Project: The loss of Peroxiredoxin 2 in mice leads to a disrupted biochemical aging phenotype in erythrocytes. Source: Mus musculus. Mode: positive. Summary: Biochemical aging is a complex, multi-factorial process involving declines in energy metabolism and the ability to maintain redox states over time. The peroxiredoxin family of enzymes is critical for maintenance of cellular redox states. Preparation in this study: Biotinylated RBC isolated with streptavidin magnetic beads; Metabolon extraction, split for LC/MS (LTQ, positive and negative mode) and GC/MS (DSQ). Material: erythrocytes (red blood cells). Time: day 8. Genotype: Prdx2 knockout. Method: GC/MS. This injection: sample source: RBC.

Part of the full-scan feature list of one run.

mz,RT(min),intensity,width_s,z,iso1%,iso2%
279.3,14.43,6.0e4,6,-,-,-
489.3,14.43,5.9e4,1,-,-,-
325.0,14.43,1.6e5,2,-,-,-
146.5,14.43,1.1e5,2,-,-,-
119.1,14.45,7.8e4,6,-,-,-
251.0,14.45,7.8e4,2,-,-,-
431.2,14.45,6.6e4,1,-,-,-
93.1,14.45,7.3e4,5,-,-,-
117.2,14.45,7.2e4,4,-,-,-
326.3,14.45,6.5e4,5,-,-,-
356.2,14.45,5.9e4,2,-,-,-
313.2,14.46,6.1e4,1,-,-,-
340.2,14.46,8.5e4,2,-,-,-
265.9,14.47,7.7e4,2,-,-,-
428.8,14.48,1.0e5,4,-,-,-
162.9,14.48,7.1e4,2,-,-,-
72.2,14.48,1.5e5,2,-,-,-
339.5,14.49,6.1e4,1,-,-,-
96.8,14.49,9.2e4,3,-,-,-
133.3,14.50,9.2e4,3,-,-,-
132.8,14.51,1.3e5,3,-,-,-
205.9,14.51,1.8e5,8,-,-,-
430.2,14.51,8.9e4,4,-,-,-
299.1,14.51,8.3e4,4,-,-,-
326.1,14.51,7.5e4,2,-,-,-
328.1,14.51,6.4e4,2,-,-,-
280.4,14.52,1.3e5,3,-,-,-
177.0,14.52,7.2e4,6,-,-,-
145.8,14.52,7.0e4,3,-,-,-
132.3,14.52,6.6e4,2,-,-,-
222.2,14.52,6.0e4,6,-,-,-
310.9,14.52,5.7e4,2,-,-,-
205.3,14.52,1.1e5,8,-,-,-
190.3,14.52,7.0e4,4,-,-,-
195.1,14.52,6.6e4,3,-,-,-
267.1,14.53,1.6e5,8,-,-,-
401.1,14.53,6.8e4,2,-,-,-
204.8,14.53,1.0e5,4,-,-,-
415.1,14.53,8.4e4,3,-,-,-
95.3,14.54,6.1e4,3,-,-,-
219.2,14.54,6.5e4,7,-,-,-
252.1,14.54,5.8e4,1,-,-,-
249.2,14.55,6.8e4,2,-,-,-
96.7,14.55,8.5e4,2,-,-,-
146.4,14.56,1.4e5,4,-,-,-
340.2,14.56,8.5e4,2,-,-,-
72.1,14.56,8.0e4,2,-,-,-
356.5,14.57,6.1e4,1,-,-,-
165.1,14.57,5.8e4,1,-,-,-
414.5,14.57,7.6e4,1,-,-,-
326.1,14.58,8.8e4,2,-,-,-
148.3,14.58,7.6e4,2,-,-,-
117.0,14.59,7.8e4,3,-,-,-
210.0,14.59,1.0e5,1,-,-,-
194.2,14.59,6.2e4,4,-,-,-
324.4,14.59,6.0e4,2,-,-,-
176.9,14.60,9.3e4,3,-,-,-
210.2,14.60,8.1e4,3,-,-,-
131.6,14.60,6.4e4,2,-,-,-
118.9,14.60,7.8e4,3,-,-,-
431.2,14.60,6.6e4,2,-,-,-
77.3,14.60,5.8e4,5,-,-,-
132.6,14.60,8.3e4,3,-,-,-
269.1,14.61,6.6e4,1,-,-,-
299.1,14.61,7.7e4,3,-,-,-
97.1,14.62,7.5e4,1,-,-,-
327.0,14.62,1.4e5,10,-,-,-
134.3,14.62,8.2e4,1,-,-,-
279.8,14.62,7.3e4,1,-,-,-
204.7,14.63,9.5e4,3,-,-,-
429.1,14.63,1.6e5,2,-,-,-
190.6,14.63,1.6e5,2,-,-,-
253.1,14.63,8.8e4,4,-,-,-
81.1,14.64,6.6e4,2,-,-,-
223.1,14.64,7.3e4,2,-,-,-
117.0,14.65,1.2e5,1,-,-,-
145.3,14.65,8.6e4,3,-,-,-
251.3,14.65,6.0e4,3,-,-,-
119.0,14.65,1.5e5,1,1,15,-
133.9,14.65,1.2e5,2,-,-,-
489.1,14.65,6.6e4,1,-,-,-
430.5,14.65,6.6e4,3,-,-,-
130.9,14.65,6.4e4,2,-,-,-
134.1,14.65,1.2e5,2,-,-,-
204.3,14.65,1.2e5,1,-,-,-
132.1,14.65,8.3e4,2,-,-,-
119.4,14.65,7.3e4,1,-,-,-
115.1,14.65,7.2e4,1,-,-,-
356.2,14.66,7.8e4,1,-,-,-
266.6,14.66,9.6e4,2,-,-,-
96.8,14.66,7.7e4,2,-,-,-
354.9,14.67,1.1e5,1,-,-,-
279.2,14.67,5.9e4,2,-,-,-
146.7,14.69,2.2e5,2,-,-,-
96.9,14.69,7.9e4,1,-,-,-
431.1,14.70,7.0e4,1,-,-,-
448.4,14.70,7.7e4,2,-,-,-
278.1,14.70,5.8e4,3,-,-,-
140.2,14.71,2.7e5,2,-,-,-
372.9,14.71,2.7e5,1,-,-,-
